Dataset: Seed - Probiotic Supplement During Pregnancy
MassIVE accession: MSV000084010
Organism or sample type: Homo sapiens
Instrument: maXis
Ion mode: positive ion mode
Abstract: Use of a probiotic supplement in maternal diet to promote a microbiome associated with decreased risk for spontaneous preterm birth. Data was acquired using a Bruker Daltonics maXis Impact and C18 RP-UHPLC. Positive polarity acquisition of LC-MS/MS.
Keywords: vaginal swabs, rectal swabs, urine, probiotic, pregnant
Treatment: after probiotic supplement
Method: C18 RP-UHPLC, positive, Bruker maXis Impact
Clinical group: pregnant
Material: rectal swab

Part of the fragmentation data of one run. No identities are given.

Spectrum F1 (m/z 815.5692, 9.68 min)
815.569 Th / 100
815.064 Th / 4
814.560 Th / 4

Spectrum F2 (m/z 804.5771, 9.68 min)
802.892 Th / 100
447.297 Th / 68
117.093 Th / 48
505.339 Th / 48
563.384 Th / 45
621.427 Th / 44
389.255 Th / 42
679.468 Th / 37
175.135 Th / 35
737.510 Th / 31
233.177 Th / 25
795.554 Th / 22
157.123 Th / 21
186.127 Th / 21
313.203 Th / 20
622.429 Th / 19
331.213 Th / 18
157.105 Th / 16
738.511 Th / 15
99.082 Th / 14
506.345 Th / 14
564.387 Th / 14
448.300 Th / 14
680.473 Th / 13
115.077 Th / 13
445.284 Th / 12
81.032 Th / 11
503.326 Th / 11

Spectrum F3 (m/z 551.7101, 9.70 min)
551.709 Th / 100
249.065 Th / 7
174.073 Th / 5
191.024 Th / 4
505.339 Th / 3
247.051 Th / 3
331.211 Th / 2
549.418 Th / 2

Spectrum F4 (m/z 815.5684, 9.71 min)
815.568 Th / 100
814.559 Th / 6
815.061 Th / 6

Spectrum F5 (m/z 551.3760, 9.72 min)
551.375 Th / 100
249.066 Th / 4
174.072 Th / 4
365.150 Th / 4
175.072 Th / 3
203.095 Th / 2
447.299 Th / 2
191.023 Th / 2
549.697 Th / 2
247.050 Th / 2
232.115 Th / 1
204.091 Th / 1
262.138 Th / 1
251.062 Th / 1
298.352 Th / 1
305.094 Th / 1
481.233 Th / 1
549.360 Th / 1
548.628 Th / 1
233.116 Th / 1

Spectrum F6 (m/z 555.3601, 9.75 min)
552.046 Th / 100
552.376 Th / 49
552.717 Th / 20
551.715 Th / 20
174.074 Th / 17
249.064 Th / 17
365.146 Th / 16
247.050 Th / 15
447.302 Th / 15
307.110 Th / 13
539.280 Th / 13
553.048 Th / 12
305.090 Th / 12
191.021 Th / 12
175.072 Th / 11
251.062 Th / 10
505.336 Th / 10
189.008 Th / 10
389.256 Th / 9
309.105 Th / 7
371.250 Th / 6
203.097 Th / 5
231.055 Th / 5
481.238 Th / 5
506.343 Th / 5
448.302 Th / 5
310.106 Th / 5
232.114 Th / 5

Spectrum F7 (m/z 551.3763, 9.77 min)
551.375 Th / 100
249.067 Th / 4
174.074 Th / 3
191.025 Th / 2
189.007 Th / 2
247.051 Th / 2
203.094 Th / 2
539.272 Th / 2
307.109 Th / 2
481.234 Th / 2
423.189 Th / 2
204.094 Th / 2
233.115 Th / 2
505.337 Th / 2
175.074 Th / 1
232.119 Th / 1
305.090 Th / 1
549.709 Th / 1
365.151 Th / 1
447.301 Th / 1
389.262 Th / 1
549.384 Th / 1
310.113 Th / 1
516.333 Th / 1
262.134 Th / 1
64.978 Th / 1
155.079 Th / 1
251.065 Th / 1

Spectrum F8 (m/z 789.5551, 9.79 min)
184.076 Th / 100
117.092 Th / 35
175.135 Th / 30
108.087 Th / 22
115.078 Th / 21
87.045 Th / 20
233.177 Th / 18
157.124 Th / 16
137.108 Th / 11
786.548 Th / 11
99.082 Th / 11
417.252 Th / 9
787.047 Th / 9
786.610 Th / 8
475.295 Th / 6
533.332 Th / 5
787.548 Th / 4
787.612 Th / 4
203.130 Th / 4
505.343 Th / 4
621.425 Th / 4
679.471 Th / 4
591.376 Th / 4
101.099 Th / 4
367.276 Th / 4
447.291 Th / 3
159.138 Th / 3
291.219 Th / 3

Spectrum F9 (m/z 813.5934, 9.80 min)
389.256 Th / 100
737.512 Th / 83
447.296 Th / 80
505.342 Th / 79
175.136 Th / 57
679.469 Th / 54
184.077 Th / 49
337.110 Th / 37
563.383 Th / 36
795.565 Th / 36
233.177 Th / 34
621.428 Th / 33
186.127 Th / 32
810.547 Th / 32
117.090 Th / 26
622.427 Th / 26
503.328 Th / 25
448.306 Th / 25

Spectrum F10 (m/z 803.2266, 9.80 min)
800.545 Th / 100
801.046 Th / 91
801.550 Th / 50
447.298 Th / 34
803.228 Th / 32
389.255 Th / 29
505.340 Th / 27
563.383 Th / 24
117.093 Th / 22
679.467 Th / 22
621.425 Th / 22
175.135 Th / 19
737.510 Th / 16
795.553 Th / 13
233.177 Th / 11
115.077 Th / 11
186.126 Th / 11
313.203 Th / 11
157.106 Th / 11
331.213 Th / 10
157.124 Th / 9
680.472 Th / 8
503.325 Th / 8
561.367 Th / 8
506.343 Th / 7
445.280 Th / 7
99.082 Th / 7
564.387 Th / 7

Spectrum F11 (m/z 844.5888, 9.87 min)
844.588 Th / 100
842.253 Th / 1
337.107 Th / 1
841.918 Th / 1
841.581 Th / 1
816.067 Th / 1
842.589 Th / 1
815.562 Th / 1

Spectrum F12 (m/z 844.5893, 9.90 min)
844.589 Th / 100
842.586 Th / 1
